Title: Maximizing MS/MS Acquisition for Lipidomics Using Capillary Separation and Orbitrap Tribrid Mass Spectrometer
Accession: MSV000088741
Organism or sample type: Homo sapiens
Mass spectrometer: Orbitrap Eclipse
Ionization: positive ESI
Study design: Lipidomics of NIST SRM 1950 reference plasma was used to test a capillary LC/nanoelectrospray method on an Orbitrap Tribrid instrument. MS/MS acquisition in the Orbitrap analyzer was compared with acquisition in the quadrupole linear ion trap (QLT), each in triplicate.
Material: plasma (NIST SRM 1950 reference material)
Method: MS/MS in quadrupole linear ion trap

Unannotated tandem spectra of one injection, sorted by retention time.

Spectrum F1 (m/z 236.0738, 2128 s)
masses <- c(219.0280, 180.1200, 179.2091, 140.9650, 133.0370, 123.0991, 107.0501, 105.0751, 104.0721, 102.1380, 95.0891, 76.9880, 58.9661, 57.9380, 56.9841, 55.9230)
heights <- c(100, 26, 8, 63, 6, 3, 4, 11, 18, 6, 51, 8, 4, 11, 28, 11)

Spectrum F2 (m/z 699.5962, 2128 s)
masses <- c(429.4240, 370.1630, 369.1091, 313.2810, 300.3300, 299.9790, 299.0520, 296.1550, 295.0370, 281.1741, 240.1530, 239.0160, 225.9480, 225.0670, 221.1340, 168.1980, 167.0480, 149.0360, 122.9171, 111.1290, 104.9890, 97.0981, 85.0900, 83.0340, 77.0020, 72.8790, 71.0230, 68.9950)
heights <- c(20, 10, 6, 5, 9, 7, 13, 13, 11, 6, 10, 28, 8, 26, 15, 6, 6, 10, 8, 9, 100, 24, 20, 16, 9, 12, 28, 7)

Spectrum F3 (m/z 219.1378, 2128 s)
masses <- c(200.1801, 175.9250, 173.9881, 172.9760, 161.9401, 159.8800, 158.1220, 156.0190, 154.9981, 148.0200, 132.0860, 130.0150, 129.0800, 122.1220, 111.9710, 111.0481, 102.0251, 101.0790, 100.0571, 88.0530, 84.0600, 82.9980, 70.0090, 68.9520, 55.9220, 54.9600)
heights <- c(4, 6, 22, 5, 5, 5, 4, 36, 11, 3, 3, 5, 7, 4, 31, 23, 6, 15, 100, 3, 7, 11, 7, 3, 8, 12)

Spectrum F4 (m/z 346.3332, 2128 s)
masses <- c(328.0821, 318.0621, 299.9510, 290.2210, 199.2030, 148.9571, 138.9860, 136.9360, 135.1800, 121.0341, 113.1040, 107.0390, 102.0780, 96.9880, 95.1020, 93.1041, 87.0540, 86.0010, 83.0720, 81.0141, 75.1050, 73.9451, 72.9021, 72.0241, 69.9550, 67.0030, 56.9650, 54.9190)
heights <- c(39, 41, 25, 27, 25, 34, 22, 34, 41, 41, 35, 37, 100, 63, 31, 26, 51, 28, 85, 67, 30, 26, 22, 37, 35, 72, 79, 30)

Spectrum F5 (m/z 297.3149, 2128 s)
masses <- c(282.9940, 281.1270, 280.7940, 279.1880, 267.0500, 229.0410, 227.0381, 226.1600, 225.0531, 181.1210, 139.0400, 135.1300, 133.1021, 121.1540, 109.1090, 97.0940, 95.0670, 92.9910, 90.9221, 85.0780, 83.0510, 81.1090, 75.0450, 73.0880, 70.9840, 68.9950, 57.0600, 54.9421)
heights <- c(25, 12, 12, 14, 9, 20, 100, 16, 41, 12, 9, 11, 12, 13, 12, 31, 18, 11, 24, 19, 26, 36, 10, 29, 21, 29, 54, 51)

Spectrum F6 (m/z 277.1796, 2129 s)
masses <- c(261.0840, 260.1100, 250.1841, 235.9950, 222.1150, 221.1250, 220.0430, 218.2560, 217.0421, 204.9670, 204.2110, 202.9190, 184.2210, 165.9571, 162.1001, 160.1861, 137.9631, 137.1721, 133.0680, 109.1210, 108.0150, 105.0771, 99.0270, 89.0670, 81.0970, 70.9390, 69.0191, 59.9830)
heights <- c(22, 24, 14, 45, 79, 25, 20, 34, 22, 15, 15, 16, 30, 33, 39, 17, 19, 25, 14, 26, 26, 15, 16, 26, 16, 24, 28, 100)

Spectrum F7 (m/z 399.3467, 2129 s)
masses <- c(372.7801, 358.9321, 358.4420, 356.9180, 295.1861, 277.2210, 267.2750, 249.1611, 239.0960, 227.2290, 221.1170, 213.9091, 199.0620, 165.1160, 151.1301, 147.1140, 130.0280, 129.0270, 123.0760, 111.0571, 109.1320, 102.1270, 101.1110, 95.0270, 88.1190, 84.9971, 83.0921, 56.9540)
heights <- c(60, 21, 37, 46, 28, 88, 100, 85, 36, 13, 30, 16, 27, 23, 15, 18, 14, 19, 13, 27, 13, 22, 28, 15, 49, 28, 14, 52)

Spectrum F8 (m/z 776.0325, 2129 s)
masses <- c(716.0720, 605.9430, 592.0120, 584.9980, 578.9210, 564.9210, 552.9590, 542.8411, 541.8591, 526.8810, 515.7930, 514.8251, 510.9820, 484.7860, 484.1650, 483.8100, 472.7230, 468.8500, 467.8070, 442.6840, 441.7610, 426.8231, 399.7530, 384.7100, 356.7640, 316.3491, 315.3170, 184.0640)
heights <- c(52, 43, 29, 8, 45, 10, 22, 64, 9, 19, 13, 48, 100, 13, 11, 22, 11, 70, 12, 10, 30, 62, 19, 52, 27, 22, 21, 11)

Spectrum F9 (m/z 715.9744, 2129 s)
masses <- c(605.9230, 591.9990, 591.6900, 578.9250, 564.8781, 563.9230, 542.8701, 536.8981, 527.0110, 521.9410, 515.7700, 514.8450, 510.9680, 484.7490, 483.8950, 472.5630, 468.9060, 467.6870, 441.7460, 440.8960, 426.8040, 425.7810, 400.6530, 399.7440, 398.9200, 384.7831, 383.8630, 356.7880)
heights <- c(52, 15, 10, 64, 23, 16, 36, 13, 13, 10, 13, 41, 91, 8, 50, 9, 83, 10, 49, 11, 100, 10, 18, 32, 14, 81, 8, 43)

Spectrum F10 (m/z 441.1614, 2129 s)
masses <- c(385.2100, 381.3570, 356.8210, 352.1250, 265.2110, 181.0320, 158.9850, 99.0590)
heights <- c(5, 7, 4, 39, 4, 4, 6, 100)

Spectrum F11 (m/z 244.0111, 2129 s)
masses <- c(226.2781, 216.0710, 187.9270, 159.9391, 129.8850, 114.0230, 112.1181, 96.9990, 84.9840, 83.0561, 81.0641, 73.0090, 54.9591)
heights <- c(3, 8, 7, 17, 3, 3, 3, 3, 5, 100, 3, 25, 80)

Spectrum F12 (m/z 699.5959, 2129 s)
masses <- c(537.5540, 455.3090, 441.3781, 430.4090, 369.0540, 357.1320, 337.1450, 301.2470, 298.8740, 297.0370, 295.1250, 241.0070, 240.0690, 239.1391, 226.0380, 224.9250, 222.1110, 221.1041, 148.9780, 125.1210, 111.1330, 105.0151, 97.1090, 85.0230, 81.0130, 72.8890, 71.0550, 69.0680)
heights <- c(12, 13, 14, 24, 15, 12, 13, 11, 17, 20, 32, 12, 15, 52, 16, 42, 17, 22, 13, 11, 12, 100, 13, 21, 10, 25, 29, 12)

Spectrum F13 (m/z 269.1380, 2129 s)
masses <- c(253.2550, 252.2540, 235.1271, 228.0231, 209.9910, 195.9540, 184.8731, 181.0280, 175.0081, 169.9920, 168.0631, 158.1660, 154.0801, 152.1520, 142.9940, 124.0600, 108.9870, 100.0610, 99.0640, 95.0101, 88.0290, 85.0980, 83.1090, 72.0950, 71.0340, 56.9771, 55.9600, 54.9581)
heights <- c(7, 11, 7, 19, 9, 8, 7, 8, 7, 6, 11, 32, 10, 9, 7, 9, 8, 40, 100, 16, 16, 12, 11, 7, 36, 55, 22, 33)

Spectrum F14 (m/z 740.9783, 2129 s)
masses <- c(713.2840, 709.7541, 699.2900, 698.8320, 628.4280, 588.8570, 584.8010, 551.8880, 538.9980, 535.9600, 509.9790, 509.2861, 508.8061, 496.5731, 493.9460, 467.3421, 467.0390, 452.1690, 451.8051, 409.9420, 359.1230, 334.8100, 298.9060, 226.8650, 186.0721, 185.0550, 184.0771, 87.1001)
heights <- c(9, 9, 10, 6, 7, 7, 5, 6, 5, 21, 7, 5, 21, 5, 22, 5, 9, 12, 14, 13, 5, 10, 9, 6, 19, 22, 100, 8)

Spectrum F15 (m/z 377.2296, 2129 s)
masses <- c(360.3340, 350.2120, 343.7551, 343.2570, 336.0300, 335.2450, 331.9120, 318.0421, 300.0050, 274.0360, 267.0991, 233.2361, 223.0160, 207.9751, 182.8670, 178.9171, 153.9300, 148.8550, 135.1191, 123.0601, 119.0140, 115.0201, 111.1360, 105.0100, 100.9800, 95.1141, 66.9340, 57.0421)
heights <- c(22, 8, 11, 8, 100, 25, 7, 25, 8, 11, 7, 9, 9, 18, 8, 18, 9, 25, 21, 19, 12, 8, 9, 24, 8, 17, 7, 20)

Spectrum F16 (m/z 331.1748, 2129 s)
masses <- c(313.2440, 289.1320, 271.0001, 257.3251, 253.0761, 243.1480, 230.9710, 228.9700, 176.8580, 174.9530, 150.0991, 149.0630, 147.0081, 135.1300, 123.1071, 117.1221, 111.1511, 109.1070, 107.9870, 99.0731, 91.9421, 91.0200, 83.0530, 81.0450, 72.9820, 71.0921, 68.9910, 57.0110)
heights <- c(10, 5, 14, 5, 5, 5, 4, 18, 8, 9, 4, 10, 5, 6, 5, 5, 4, 5, 8, 100, 5, 6, 5, 13, 4, 9, 7, 15)

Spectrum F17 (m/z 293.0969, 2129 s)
masses <- c(275.2180, 233.1000, 209.0461, 197.0170, 193.1211, 163.0590, 149.0850, 122.9690, 120.9951, 107.1250, 105.0471, 101.0881, 97.0301, 71.0910, 69.0211, 58.9851, 56.9740)
heights <- c(6, 3, 3, 17, 3, 4, 17, 100, 5, 5, 5, 58, 4, 6, 5, 9, 8)

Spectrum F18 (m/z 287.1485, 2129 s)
masses <- c(269.0900, 245.1580, 241.1950, 231.1520, 228.9900, 227.1160, 213.0521, 189.1011, 171.0130, 161.0460, 147.0380, 145.0740, 134.9720, 124.9240, 123.0400, 121.0990, 119.0750, 111.0891, 109.0720, 99.0820, 85.0330, 83.0880, 80.9710, 72.9591, 70.9940, 69.0811, 62.9460, 54.9560)
heights <- c(18, 16, 22, 14, 18, 17, 19, 15, 16, 16, 17, 18, 18, 26, 19, 21, 15, 100, 23, 85, 14, 21, 19, 26, 19, 57, 26, 15)

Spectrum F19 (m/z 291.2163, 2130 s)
masses <- c(273.0940, 255.1210, 249.1850, 235.1380, 230.9571, 217.2571, 213.1970, 197.0650, 175.0381, 149.1200, 146.9701, 136.9780, 135.1191, 133.0531, 123.0380, 121.0561, 111.0280, 109.0610, 107.1100, 105.0380, 99.0261, 97.0060, 95.0970, 89.0840, 80.9280, 68.9920, 59.0070, 56.9301)
heights <- c(29, 22, 19, 9, 14, 11, 24, 69, 15, 13, 10, 12, 26, 20, 30, 100, 13, 15, 11, 24, 9, 12, 16, 14, 13, 15, 9, 33)

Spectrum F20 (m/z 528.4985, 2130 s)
masses <- c(511.3470, 184.0520, 104.1190, 102.1251, 85.9850)
heights <- c(19, 100, 78, 20, 6)

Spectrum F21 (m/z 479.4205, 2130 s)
masses <- c(461.3620, 372.1731, 356.0471, 301.9170, 301.0350, 299.9410, 298.0821, 297.0161, 285.0721, 241.9771, 241.2480, 228.0070, 227.0740, 226.2090, 223.9300, 223.0570, 221.9001, 205.0690, 202.0171, 167.1010, 150.0360, 148.9060, 142.0370, 125.0541, 109.0370, 97.0751, 88.0100, 56.9901)
heights <- c(13, 25, 16, 16, 14, 13, 15, 10, 16, 12, 19, 15, 16, 10, 14, 27, 11, 13, 12, 17, 10, 27, 100, 12, 12, 15, 16, 22)

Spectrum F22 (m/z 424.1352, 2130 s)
masses <- c(405.8830, 381.8340, 368.1920, 360.1500, 354.3751, 353.9211, 351.8591, 239.1160, 190.9701, 179.0241, 143.1311, 99.0561, 88.9221, 85.0690, 56.9640)
heights <- c(6, 6, 3, 3, 4, 16, 7, 8, 4, 3, 4, 100, 5, 3, 5)

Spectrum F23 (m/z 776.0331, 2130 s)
masses <- c(718.0031, 625.7850, 608.1820, 607.8190, 593.8651, 581.2730, 580.9080, 566.9490, 553.9781, 544.9891, 543.9740, 528.8360, 527.8320, 524.0810, 517.9520, 516.7740, 513.2621, 512.7770, 497.8900, 485.8630, 470.9091, 469.9120, 428.7680, 427.6540, 386.6711, 358.8430, 183.8600, 142.1400)
heights <- c(61, 11, 32, 13, 12, 21, 50, 25, 11, 48, 21, 18, 17, 16, 19, 30, 23, 100, 15, 32, 50, 14, 23, 14, 42, 20, 16, 11)

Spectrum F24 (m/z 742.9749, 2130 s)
masses <- c(700.9590, 659.2030, 620.0530, 619.5571, 605.7690, 577.8470, 577.0170, 538.0100, 524.8920, 511.8600, 511.4580, 510.8300, 510.4140, 498.5171, 495.8760, 483.0860, 468.5521, 467.8580, 453.9010, 426.8190, 425.7400, 423.7780, 415.2030, 411.7300, 352.0821, 238.7481, 184.1010, 97.0450)
heights <- c(9, 5, 33, 22, 6, 17, 9, 52, 13, 11, 9, 42, 6, 6, 25, 6, 11, 15, 26, 23, 9, 6, 6, 25, 6, 5, 100, 6)

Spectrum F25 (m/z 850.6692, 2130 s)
masses <- c(791.6871, 577.6280, 184.0621)
heights <- c(4, 5, 100)

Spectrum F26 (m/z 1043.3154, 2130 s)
masses <- c(759.0720, 699.1031, 621.6350, 604.8560, 600.5340, 584.9870, 562.8671, 552.9310, 550.9880, 526.7451, 525.8110, 524.9481, 520.7380, 511.2080, 510.7940, 468.9841, 467.8750, 466.7640, 441.8510, 439.9460, 426.8521, 400.9130, 399.8500, 396.8600, 384.8010, 356.7080, 356.0851, 86.1150)
heights <- c(11, 14, 13, 13, 13, 26, 13, 100, 19, 13, 66, 14, 22, 14, 33, 65, 18, 14, 17, 13, 67, 14, 20, 15, 44, 25, 13, 25)

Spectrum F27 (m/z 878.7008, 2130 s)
masses <- c(821.4741, 697.7120, 603.5850, 452.3480, 306.0040, 184.9700, 184.0141, 104.0610, 86.0960)
heights <- c(3, 8, 9, 3, 22, 5, 100, 7, 8)

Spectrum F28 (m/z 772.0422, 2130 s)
masses <- c(713.0100, 649.4620, 602.8830, 576.1350, 539.8831, 524.0860, 511.7570, 507.8830, 506.9701, 481.1690, 423.8730, 370.1170, 369.0240, 299.0311, 296.1190, 295.1170, 240.1340, 239.1360, 226.0840, 225.2471, 224.8790, 222.0301, 220.9791, 185.1380, 184.0421, 167.0210, 149.0240, 72.8870)
heights <- c(18, 11, 17, 10, 18, 13, 20, 32, 12, 14, 18, 19, 11, 48, 32, 29, 33, 100, 26, 29, 34, 29, 54, 10, 75, 21, 34, 12)

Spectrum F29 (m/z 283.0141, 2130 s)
masses <- c(142.0690, 88.0920, 54.9521)
heights <- c(100, 38, 11)

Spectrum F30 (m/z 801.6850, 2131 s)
masses <- c(785.7401, 744.6000, 620.5650, 186.0381, 185.0361, 184.0421, 86.0410)
heights <- c(4, 6, 8, 4, 16, 100, 4)

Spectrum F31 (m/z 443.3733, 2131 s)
masses <- c(425.3340, 373.7800, 359.2750, 358.0840, 355.0910, 299.0970, 284.9091, 280.9931, 239.1010, 221.0181, 203.1560, 201.2590, 177.0480, 166.9830, 148.9621, 99.0390, 94.9691, 90.9421, 72.9861, 69.0020, 58.9291)
heights <- c(4, 6, 4, 4, 17, 19, 4, 5, 100, 59, 11, 6, 3, 14, 34, 8, 4, 15, 10, 7, 3)

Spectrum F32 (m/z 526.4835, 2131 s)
masses <- c(485.3970, 476.3531, 472.4420, 456.2050, 442.7910, 437.3540, 413.3150, 400.7620, 377.3841, 375.9460, 372.9271, 356.7570, 327.3040, 326.9980, 285.0011, 202.0900, 185.1720, 184.0540, 177.0271, 162.0960, 133.0471, 104.0790, 101.8570, 100.0800, 89.0200, 86.1071, 84.0580, 82.9230)
heights <- c(8, 8, 6, 6, 6, 5, 9, 38, 6, 29, 9, 8, 8, 7, 14, 28, 12, 18, 8, 8, 21, 17, 15, 100, 12, 7, 5, 12)

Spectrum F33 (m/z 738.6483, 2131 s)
masses <- c(684.4480, 629.4760, 628.4830, 617.8781, 607.1290, 599.6110, 557.6350, 451.9601, 439.0921, 339.3931, 186.0851, 185.1021, 184.0390)
heights <- c(6, 3, 13, 8, 3, 14, 7, 3, 3, 4, 5, 27, 100)

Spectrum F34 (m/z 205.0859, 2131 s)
masses <- c(191.0171, 188.0551, 178.0831, 173.1491, 165.1360, 164.0431, 162.0970, 161.0580, 160.0470, 149.9811, 149.0600, 146.8641, 146.1301, 145.0560, 133.0320, 125.0980, 124.0651, 123.0930, 122.0301, 119.8930, 114.9440, 108.1210, 105.9950, 88.0871, 86.9810, 66.9240, 55.0091, 44.9150)
heights <- c(12, 34, 16, 15, 12, 19, 14, 17, 44, 100, 32, 18, 31, 17, 33, 16, 21, 22, 32, 28, 17, 17, 14, 28, 14, 15, 24, 15)

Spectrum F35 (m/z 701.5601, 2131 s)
masses <- c(685.0780, 673.4620, 417.3160, 313.2780, 301.1971, 297.0610, 285.2020, 229.8471, 228.9500, 226.8570, 222.0490, 221.0381, 196.8510, 185.1580, 184.1000, 167.1871, 148.9210, 100.9741, 89.0450, 86.0580, 72.9370)
heights <- c(3, 4, 4, 8, 5, 3, 4, 10, 6, 6, 5, 3, 3, 9, 100, 3, 5, 3, 5, 9, 5)

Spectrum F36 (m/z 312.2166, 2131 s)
masses <- c(277.1430, 267.1690, 249.1750, 240.1261, 239.1151, 231.0780, 226.0020, 225.0220, 222.1100, 221.1350, 211.1670, 193.1561, 179.0401, 175.1460, 165.0701, 163.1761, 151.0711, 149.0930, 147.0640, 137.0841, 123.1180, 109.0800, 100.9990, 95.1021, 91.0071, 73.0900, 69.0650, 56.9651)
heights <- c(17, 31, 73, 95, 27, 15, 42, 29, 74, 47, 11, 15, 12, 13, 27, 10, 14, 19, 23, 13, 12, 12, 10, 13, 20, 11, 11, 100)

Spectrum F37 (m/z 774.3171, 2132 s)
masses <- c(717.5781, 715.9600, 652.6320, 606.0370, 593.5991, 591.9470, 578.9160, 571.4791, 564.8231, 552.9410, 542.9570, 526.8560, 525.7680, 514.8300, 510.8921, 495.8091, 483.7680, 468.8730, 441.7320, 426.8360, 399.6870, 384.8300, 356.6510, 316.3470, 315.3400, 239.0970, 184.1000, 146.9660)
heights <- c(31, 65, 31, 41, 73, 26, 45, 25, 20, 19, 40, 11, 12, 44, 100, 14, 29, 43, 16, 43, 16, 50, 12, 51, 44, 13, 75, 52)

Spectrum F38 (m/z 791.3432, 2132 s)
masses <- c(775.9310, 734.4310, 652.5670, 610.6110, 316.3180, 315.3650, 314.1971, 185.0840, 183.9921, 125.0120, 86.1130)
heights <- c(4, 4, 9, 4, 12, 14, 5, 18, 100, 4, 9)

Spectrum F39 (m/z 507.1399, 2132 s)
masses <- c(499.1400, 473.5250, 466.2000, 447.1770, 438.4780, 434.4630, 425.8050, 424.0750, 423.1861, 412.0901, 382.1310, 381.6850, 376.2330, 367.9980, 354.1411, 353.6800, 347.1830, 298.1510, 295.2111, 244.0561, 228.1681, 205.9611, 184.0320, 124.0711, 122.9971, 104.1320, 73.9820, 68.9420)
heights <- c(5, 7, 16, 5, 6, 5, 8, 9, 11, 21, 39, 69, 6, 8, 27, 23, 5, 5, 6, 7, 5, 5, 10, 37, 100, 34, 5, 5)

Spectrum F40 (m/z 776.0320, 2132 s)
masses <- c(760.8720, 718.9711, 707.6720, 684.2940, 581.9630, 566.8921, 556.0510, 546.1411, 539.9150, 530.0430, 517.6500, 514.0010, 513.6810, 513.2100, 512.7801, 486.5161, 482.8210, 471.7940, 470.7360, 455.0311, 444.8900, 440.9100, 430.1941, 428.7201, 402.6860, 387.9470, 386.8590, 385.7630)
heights <- c(27, 100, 37, 31, 80, 58, 59, 29, 40, 29, 77, 90, 65, 26, 48, 56, 26, 49, 80, 49, 38, 45, 41, 45, 38, 33, 26, 32)

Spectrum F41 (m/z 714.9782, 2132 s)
masses <- c(697.2660, 604.9271, 590.9481, 577.9271, 563.6520, 562.9790, 541.8511, 520.9050, 514.9560, 513.9371, 513.5601, 512.6990, 509.9391, 494.7200, 483.0070, 467.8620, 466.9830, 454.8920, 440.7071, 425.7981, 424.7650, 399.6820, 399.1460, 398.7660, 397.7621, 384.0041, 382.8291, 120.9240)
heights <- c(8, 42, 16, 84, 9, 13, 41, 7, 17, 28, 8, 7, 100, 17, 21, 86, 12, 11, 26, 85, 11, 14, 8, 19, 17, 22, 18, 10)

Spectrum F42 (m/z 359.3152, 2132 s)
masses <- c(341.2170, 270.1060, 268.9590, 226.1481, 225.1191, 177.0340, 123.0250, 109.1101, 100.0421, 98.9990, 95.1160, 83.0150, 80.9750, 73.0270, 71.0911, 56.9001, 54.9611)
heights <- c(11, 13, 3, 5, 3, 5, 3, 4, 42, 100, 5, 3, 5, 5, 5, 10, 7)

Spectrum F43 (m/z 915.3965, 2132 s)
masses <- c(830.4581, 771.4821, 748.3190, 711.2520, 647.7030, 647.3600, 617.9920, 614.9780, 607.3300, 591.0961, 589.4060, 575.1900, 555.2020, 551.8140, 546.7810, 524.5470, 519.8311, 491.3290, 467.1521, 454.8441, 401.9090, 385.8210, 360.2180, 314.2910, 232.9320, 183.8560, 142.0461, 103.8510)
heights <- c(78, 100, 25, 28, 27, 62, 21, 28, 26, 31, 25, 27, 29, 32, 47, 21, 50, 23, 31, 24, 25, 21, 35, 21, 23, 29, 51, 45)

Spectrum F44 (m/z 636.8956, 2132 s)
masses <- c(622.9731, 620.8150, 603.5831, 540.9210, 514.9000, 513.7240, 501.8951, 500.6850, 496.9350, 486.6660, 472.9180, 444.8820, 414.7141, 403.0611, 401.7141, 386.7370, 354.3880, 341.3461, 339.3330, 337.1130, 302.2601, 284.2660, 266.3030, 265.9700, 265.2960, 264.2290, 95.0710, 81.0000)
heights <- c(5, 50, 44, 6, 8, 8, 6, 8, 5, 8, 9, 16, 10, 11, 11, 6, 7, 5, 100, 5, 9, 7, 9, 6, 18, 6, 5, 5)

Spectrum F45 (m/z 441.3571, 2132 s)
masses <- c(423.2300, 385.1091, 381.2990, 371.8391, 352.1090, 329.0941, 265.1561, 247.2200, 217.1010, 181.0130, 158.9990, 153.0430, 135.0590, 122.9420, 110.9971, 108.9620, 100.9461, 99.0920, 97.1070, 95.0201, 83.0510, 81.1160, 56.9750)
heights <- c(5, 8, 17, 4, 45, 8, 5, 3, 4, 16, 17, 6, 6, 4, 4, 4, 4, 100, 5, 3, 5, 4, 5)

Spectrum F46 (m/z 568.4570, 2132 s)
masses <- c(551.6280, 550.5010, 550.1190, 541.0560, 533.9230, 533.4341, 515.6840, 515.3201, 497.1691, 368.8180, 368.2940, 328.3720, 321.3370, 312.2960, 311.0650, 284.2130, 241.0501, 202.1871, 184.0760, 155.1870, 123.0990, 121.1291, 97.0310, 84.0580)
heights <- c(5, 7, 7, 4, 5, 5, 6, 6, 8, 10, 100, 7, 3, 3, 8, 7, 5, 3, 8, 3, 16, 5, 4, 4)

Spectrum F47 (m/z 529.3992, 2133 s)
masses <- c(529.3970, 511.3460, 346.3680, 184.0690, 104.1001, 102.1261, 86.1070, 60.0210)
heights <- c(72, 19, 5, 100, 79, 17, 7, 3)

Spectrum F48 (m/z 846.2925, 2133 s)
masses <- c(822.0530, 787.6460, 663.7720, 488.7780, 395.0510, 369.1060, 358.8450, 355.2290, 354.9270, 299.2850, 298.9641, 295.0920, 286.2590, 285.0470, 281.1081, 242.0650, 239.1320, 227.1530, 226.8260, 225.0791, 223.1040, 221.1010, 184.0430, 167.0770, 149.0340, 90.8921, 86.0420, 72.9351)
heights <- c(4, 9, 5, 4, 4, 34, 5, 7, 6, 16, 41, 58, 43, 7, 7, 4, 100, 7, 4, 80, 4, 85, 48, 35, 28, 6, 9, 6)

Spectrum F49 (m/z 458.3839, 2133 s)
masses <- c(422.9711, 405.1460, 402.2360, 401.8860, 374.4191, 359.9330, 359.0920, 315.2480, 308.2550, 293.3260, 241.2090, 211.0650, 202.9990, 202.0281, 199.1201, 194.2430, 185.2071, 181.1020, 169.1400, 153.0300, 139.0150, 133.0651, 128.9320, 127.0831, 109.0070, 88.0060, 74.0220, 70.9420)
heights <- c(5, 6, 12, 5, 6, 5, 6, 8, 55, 5, 6, 4, 32, 4, 28, 5, 21, 45, 5, 14, 5, 5, 4, 100, 22, 11, 14, 9)

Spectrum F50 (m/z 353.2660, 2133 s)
masses <- c(335.2960, 325.2510, 317.3140, 293.1610, 279.1841, 270.9821, 243.1350, 237.0601, 232.9831, 178.1241, 177.0331, 162.8111, 137.0320, 135.0430, 125.0790, 121.0240, 111.1200, 99.9921, 99.1050, 97.0780, 94.9461, 83.0810, 80.9110, 69.0820, 66.9811, 59.0150, 56.9600, 54.9960)
heights <- c(23, 16, 16, 14, 23, 20, 28, 14, 37, 13, 33, 17, 17, 24, 20, 18, 33, 19, 72, 62, 51, 44, 34, 78, 13, 14, 100, 28)

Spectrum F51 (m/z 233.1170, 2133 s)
masses <- c(218.1171, 217.0061, 215.0761, 205.1421, 197.0831, 191.2191, 187.1560, 178.1431, 177.1270, 174.9720, 173.0540, 159.0430, 149.0600, 145.1140, 135.1570, 131.0791, 120.9771, 109.0660, 107.1250, 104.8910, 95.0880, 93.0650, 81.1000, 68.9091, 58.9070, 57.0410, 54.9860, 42.9040)
heights <- c(13, 18, 32, 23, 14, 24, 19, 28, 41, 16, 14, 28, 13, 16, 13, 19, 22, 21, 19, 13, 25, 13, 20, 14, 20, 100, 17, 15)
